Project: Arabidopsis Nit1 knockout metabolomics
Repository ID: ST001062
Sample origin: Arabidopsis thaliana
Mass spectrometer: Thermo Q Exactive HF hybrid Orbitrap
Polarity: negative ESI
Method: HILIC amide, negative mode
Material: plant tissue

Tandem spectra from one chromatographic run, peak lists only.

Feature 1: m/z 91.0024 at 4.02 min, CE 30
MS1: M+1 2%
53.901:93 57.676:100 81.870:90

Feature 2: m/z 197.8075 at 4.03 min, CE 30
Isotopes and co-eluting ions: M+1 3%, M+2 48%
160.841:33 162.838:87 197.808:100

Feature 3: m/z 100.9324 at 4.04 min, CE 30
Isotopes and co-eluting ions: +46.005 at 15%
72.992:7 73.028:2 73.995:9 100.932:100

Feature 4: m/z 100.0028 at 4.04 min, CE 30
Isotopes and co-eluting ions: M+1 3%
72.992:100

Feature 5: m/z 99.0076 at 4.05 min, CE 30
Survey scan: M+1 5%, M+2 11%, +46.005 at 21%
55.018:17 71.013:100 99.008:42

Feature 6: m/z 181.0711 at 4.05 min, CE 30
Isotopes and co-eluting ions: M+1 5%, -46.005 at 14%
55.905:6 109.028:8 125.872:100 137.024:26 151.875:47 157.862:53 166.026:43 179.102:8

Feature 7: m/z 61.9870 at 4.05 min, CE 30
61.987:100

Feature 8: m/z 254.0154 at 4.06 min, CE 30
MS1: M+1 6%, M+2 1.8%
61.987:100

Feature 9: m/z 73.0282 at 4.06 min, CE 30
72.992:100 73.028:31

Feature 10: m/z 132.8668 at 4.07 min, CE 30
71.012:2 72.992:3 75.007:3 115.002:3 132.867:100

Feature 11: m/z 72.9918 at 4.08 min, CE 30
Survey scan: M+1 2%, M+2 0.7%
50.140:1 53.548:1 72.992:100

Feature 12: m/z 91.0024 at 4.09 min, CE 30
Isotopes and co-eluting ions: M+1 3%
61.649:100

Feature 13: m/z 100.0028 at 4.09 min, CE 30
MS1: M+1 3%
72.992:100

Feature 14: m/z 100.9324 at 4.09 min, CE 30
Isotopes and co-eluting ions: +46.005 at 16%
72.992:3 73.995:5 100.932:100

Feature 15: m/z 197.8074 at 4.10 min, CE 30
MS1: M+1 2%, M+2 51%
61.987:3 160.841:35 162.838:93 197.807:100

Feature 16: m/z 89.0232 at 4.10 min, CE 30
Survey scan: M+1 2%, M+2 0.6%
59.013:8 71.013:7 89.023:100

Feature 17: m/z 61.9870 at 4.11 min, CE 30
61.987:100

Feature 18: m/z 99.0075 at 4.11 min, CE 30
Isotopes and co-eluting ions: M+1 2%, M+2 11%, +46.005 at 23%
71.012:100 99.008:33

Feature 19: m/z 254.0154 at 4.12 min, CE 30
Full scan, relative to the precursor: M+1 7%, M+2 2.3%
61.987:100

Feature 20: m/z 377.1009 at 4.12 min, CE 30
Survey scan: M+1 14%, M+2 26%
57.964:17 61.987:33 168.042:42 169.050:41 170.800:22 179.072:100 264.921:42 287.715:17 331.103:40

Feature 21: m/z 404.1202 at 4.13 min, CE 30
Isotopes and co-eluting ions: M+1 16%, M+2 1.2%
61.987:100

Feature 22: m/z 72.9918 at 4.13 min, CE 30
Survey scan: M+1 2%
68.939:1 72.992:100

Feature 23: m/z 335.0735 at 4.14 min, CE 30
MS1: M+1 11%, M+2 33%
61.987:100

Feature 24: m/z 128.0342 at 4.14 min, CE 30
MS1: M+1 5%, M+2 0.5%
82.029:2 128.034:100

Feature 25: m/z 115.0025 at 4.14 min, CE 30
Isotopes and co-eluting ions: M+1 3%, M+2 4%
59.012:21 71.013:100 87.007:45 112.129:18 115.003:82

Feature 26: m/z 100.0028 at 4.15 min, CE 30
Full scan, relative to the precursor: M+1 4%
72.992:100

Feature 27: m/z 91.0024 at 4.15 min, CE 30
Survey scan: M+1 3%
50.898:70 52.062:65 60.038:69 64.015:82 80.917:100 84.951:86 86.076:77

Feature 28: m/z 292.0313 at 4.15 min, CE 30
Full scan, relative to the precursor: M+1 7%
72.992:100 100.003:74

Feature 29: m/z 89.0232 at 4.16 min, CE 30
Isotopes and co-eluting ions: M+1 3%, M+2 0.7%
51.053:2 59.013:14 65.886:2 71.013:3 89.023:100

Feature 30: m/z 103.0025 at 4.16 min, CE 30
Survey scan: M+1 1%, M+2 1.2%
59.013:100 103.003:3

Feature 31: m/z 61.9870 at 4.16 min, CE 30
61.987:100

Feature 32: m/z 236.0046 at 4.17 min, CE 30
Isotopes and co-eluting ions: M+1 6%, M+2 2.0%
61.987:100 142.998:9 173.009:2

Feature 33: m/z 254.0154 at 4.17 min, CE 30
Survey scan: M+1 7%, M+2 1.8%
61.987:100

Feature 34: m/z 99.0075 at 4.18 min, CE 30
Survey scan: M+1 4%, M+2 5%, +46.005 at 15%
53.002:4 71.013:100 99.008:13

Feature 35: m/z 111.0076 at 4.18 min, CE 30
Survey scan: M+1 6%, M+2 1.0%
55.018:28 83.013:100 111.008:24

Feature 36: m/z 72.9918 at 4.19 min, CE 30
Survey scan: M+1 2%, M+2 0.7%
61.373:1 66.254:1 69.234:1 72.992:100

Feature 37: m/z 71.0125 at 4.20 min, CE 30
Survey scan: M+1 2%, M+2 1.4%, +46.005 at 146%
53.002:11 68.997:4 71.013:100

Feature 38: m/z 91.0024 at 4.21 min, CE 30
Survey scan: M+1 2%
62.016:97 81.176:100

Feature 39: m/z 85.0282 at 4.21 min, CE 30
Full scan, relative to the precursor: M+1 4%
55.018:100 57.033:57 72.077:8 85.028:34

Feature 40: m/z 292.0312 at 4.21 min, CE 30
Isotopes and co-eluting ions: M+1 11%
72.992:100 100.003:69 215.251:2

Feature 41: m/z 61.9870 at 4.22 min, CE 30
61.987:100

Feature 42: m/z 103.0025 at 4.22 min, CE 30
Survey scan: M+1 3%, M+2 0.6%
59.013:100 103.002:7

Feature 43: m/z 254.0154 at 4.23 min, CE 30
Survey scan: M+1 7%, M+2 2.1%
61.987:100

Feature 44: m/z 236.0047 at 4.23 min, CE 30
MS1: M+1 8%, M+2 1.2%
61.987:100 142.998:10

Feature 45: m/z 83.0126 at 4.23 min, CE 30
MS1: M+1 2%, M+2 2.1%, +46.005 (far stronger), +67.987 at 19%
55.018:72 71.013:4 83.013:100

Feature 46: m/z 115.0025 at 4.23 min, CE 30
59.013:90 71.013:73 87.008:100 115.003:55

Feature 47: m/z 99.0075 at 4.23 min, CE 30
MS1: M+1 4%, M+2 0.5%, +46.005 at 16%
53.002:4 71.013:100 99.007:9

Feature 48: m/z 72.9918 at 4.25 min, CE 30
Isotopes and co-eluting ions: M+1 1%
60.032:2 62.461:2 72.992:100

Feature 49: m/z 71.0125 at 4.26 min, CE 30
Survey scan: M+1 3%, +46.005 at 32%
53.002:12 68.997:4 71.013:100

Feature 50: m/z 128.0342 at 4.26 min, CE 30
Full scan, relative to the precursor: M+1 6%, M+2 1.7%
82.029:2 128.034:100

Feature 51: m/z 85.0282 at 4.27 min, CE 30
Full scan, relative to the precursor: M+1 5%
55.018:100 57.033:62 70.979:7 85.028:40

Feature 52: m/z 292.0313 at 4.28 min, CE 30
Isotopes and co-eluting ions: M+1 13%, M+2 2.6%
72.992:100 100.003:65

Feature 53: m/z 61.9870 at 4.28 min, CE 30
61.987:100

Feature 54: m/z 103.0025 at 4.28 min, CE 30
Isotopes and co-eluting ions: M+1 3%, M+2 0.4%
59.013:100 103.003:7

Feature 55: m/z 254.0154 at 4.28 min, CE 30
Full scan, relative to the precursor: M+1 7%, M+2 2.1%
61.987:100

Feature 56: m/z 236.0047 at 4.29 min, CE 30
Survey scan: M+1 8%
61.987:100 142.998:11

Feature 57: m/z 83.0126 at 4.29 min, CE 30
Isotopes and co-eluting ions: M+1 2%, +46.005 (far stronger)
55.018:73 71.013:2 83.013:100

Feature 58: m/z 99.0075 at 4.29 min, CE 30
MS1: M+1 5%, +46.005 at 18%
53.002:4 71.013:100 99.007:11

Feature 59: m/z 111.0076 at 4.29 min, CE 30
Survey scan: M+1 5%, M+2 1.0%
55.018:31 83.013:100 111.008:21

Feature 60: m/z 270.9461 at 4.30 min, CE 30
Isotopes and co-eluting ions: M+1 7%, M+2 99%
78.918:100
